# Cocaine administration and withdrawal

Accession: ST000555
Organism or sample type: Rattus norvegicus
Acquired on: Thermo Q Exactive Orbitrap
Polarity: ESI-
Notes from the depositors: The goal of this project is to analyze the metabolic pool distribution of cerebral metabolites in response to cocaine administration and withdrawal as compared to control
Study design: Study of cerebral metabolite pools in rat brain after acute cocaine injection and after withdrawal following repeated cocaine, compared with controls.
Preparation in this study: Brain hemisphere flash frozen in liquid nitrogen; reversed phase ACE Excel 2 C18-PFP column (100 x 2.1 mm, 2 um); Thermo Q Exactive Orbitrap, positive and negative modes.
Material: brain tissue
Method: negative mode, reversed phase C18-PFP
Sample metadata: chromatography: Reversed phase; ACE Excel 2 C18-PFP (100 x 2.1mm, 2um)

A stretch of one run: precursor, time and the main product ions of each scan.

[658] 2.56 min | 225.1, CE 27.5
strong (>30%): 82.9 207.1
medium (5-30%): 81.0 124.9 143.1 192.1 208.2 209.1
weak (<5%): 84.0 181.0 193.1

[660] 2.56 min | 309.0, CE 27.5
strong (>30%): 265.0

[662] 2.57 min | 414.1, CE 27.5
strong (>30%): 341.1 397.1
medium (5-30%): 190.1 353.2 355.1 396.1
weak (<5%): 192.1 275.1 293.1 294.1 311.1 323.2 334.1 354.3 370.2 378.1 379.1

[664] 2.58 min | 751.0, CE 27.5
strong (>30%): 504.2 505.2 719.8 720.5 728.9 732.8 733.5 742.0
medium (5-30%): 377.2 407.2 474.2 654.7 697.8 711.3 727.1 727.8 732.1 736.1

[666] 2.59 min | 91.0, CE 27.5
strong (>30%): 90.9
medium (5-30%): 71.0
weak (<5%): 59.0 88.9

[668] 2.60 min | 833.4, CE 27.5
strong (>30%): 414.3 415.1 416.2 417.2 682.3 745.5 770.8 801.1 812.3 814.1 815.2 816.2
medium (5-30%): 683.3 701.4 715.7 796.4 802.6 823.1

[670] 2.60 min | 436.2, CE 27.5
strong (>30%): 419.1
medium (5-30%): 341.1 360.1 377.0 420.1
weak (<5%): 245.1 285.0 363.1 378.1 418.1

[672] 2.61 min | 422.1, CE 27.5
strong (>30%): 378.2 405.0
medium (5-30%): 334.1 377.3 406.0
weak (<5%): 341.3

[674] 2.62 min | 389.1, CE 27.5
strong (>30%): 263.1 307.1
medium (5-30%): 245.2 248.1 264.1 289.1 308.2
weak (<5%): 195.0 230.1 231.2 233.1 290.2 292.2 309.1

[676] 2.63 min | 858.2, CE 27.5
strong (>30%): 827.2 840.1
medium (5-30%): 726.2 748.1 757.1 818.1 828.1 836.0 836.6 840.9 849.1
weak (<5%): 426.3 517.4 615.2 749.0 819.1 831.4 834.3

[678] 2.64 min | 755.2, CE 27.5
strong (>30%): 733.1
medium (5-30%): 711.1 718.1 724.0 733.9 740.1
weak (<5%): 712.1 740.9

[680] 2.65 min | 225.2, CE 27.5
strong (>30%): 83.0 207.1
medium (5-30%): 81.0 125.0 143.0 208.1
weak (<5%): 84.0 126.1 181.1 192.1 209.0

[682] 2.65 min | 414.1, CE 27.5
strong (>30%): 338.1 355.1 397.1
medium (5-30%): 190.1 341.1 353.1 396.2
weak (<5%): 282.1 354.0 356.2 398.2

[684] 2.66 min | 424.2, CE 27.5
strong (>30%): 406.0 407.1
medium (5-30%): 379.0 405.4
weak (<5%): 380.1 408.2

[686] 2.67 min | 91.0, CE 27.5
strong (>30%): 90.9
medium (5-30%): 71.0
weak (<5%): 59.0 89.0

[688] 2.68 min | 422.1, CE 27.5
strong (>30%): 378.0 405.0
medium (5-30%): 334.1
weak (<5%): 406.1

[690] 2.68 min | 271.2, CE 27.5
strong (>30%): 131.0 195.9 227.0
medium (5-30%): 113.0 132.1 197.0 209.2 228.1 243.2 253.1
weak (<5%): 139.1 182.0 208.5 210.2 226.1 230.1 242.0 254.3

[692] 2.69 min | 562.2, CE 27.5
strong (>30%): 383.2 400.1 472.1
medium (5-30%): 192.0 517.2 526.1 543.0 544.2
weak (<5%): 190.1 370.2 454.2 470.1 473.9 487.2 502.3 514.2 518.1 524.9

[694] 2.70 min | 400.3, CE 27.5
strong (>30%): 192.1 383.0
medium (5-30%): 189.9 207.0
weak (<5%): 356.2 384.3

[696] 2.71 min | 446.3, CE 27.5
strong (>30%): 366.1
medium (5-30%): 334.2 364.2 367.2 429.1
weak (<5%): 428.3

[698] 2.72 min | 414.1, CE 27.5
strong (>30%): 338.0 355.0
weak (<5%): 282.1 396.1 397.0

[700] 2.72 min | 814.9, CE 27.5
strong (>30%): 338.2 400.1 414.1
medium (5-30%): 294.0 355.2 383.1
weak (<5%): 796.2

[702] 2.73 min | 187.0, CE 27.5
strong (>30%): 106.9 186.9
medium (5-30%): 79.9 81.0
weak (<5%): 108.1 125.1 143.1

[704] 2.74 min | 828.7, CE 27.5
strong (>30%): 338.1 414.1 716.1
medium (5-30%): 355.2 558.8 565.9 716.9 774.8 783.2 784.5 785.6 805.3 810.3 811.2 812.1
weak (<5%): 731.1 752.1 809.7

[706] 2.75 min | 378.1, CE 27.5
strong (>30%): 334.1 361.1
medium (5-30%): 335.1
weak (<5%): 362.2

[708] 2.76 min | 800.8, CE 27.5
strong (>30%): 400.2
medium (5-30%): 728.2 782.2 784.3
weak (<5%): 378.1 383.1 757.3 766.0 767.3 783.2

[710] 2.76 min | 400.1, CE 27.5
strong (>30%): 192.0 207.1 383.2
medium (5-30%): 190.1

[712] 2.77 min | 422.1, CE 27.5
strong (>30%): 405.0
medium (5-30%): 378.0 406.1
weak (<5%): 287.1

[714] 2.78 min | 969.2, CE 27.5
strong (>30%): 586.2 826.1 953.9 954.5 955.2
medium (5-30%): 341.0 526.2 587.2 661.3 679.4 680.4 774.1 775.3 811.1 858.4 930.5 945.1 951.3

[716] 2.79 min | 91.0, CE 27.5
strong (>30%): 91.0
medium (5-30%): 59.0 71.0
weak (<5%): 89.1
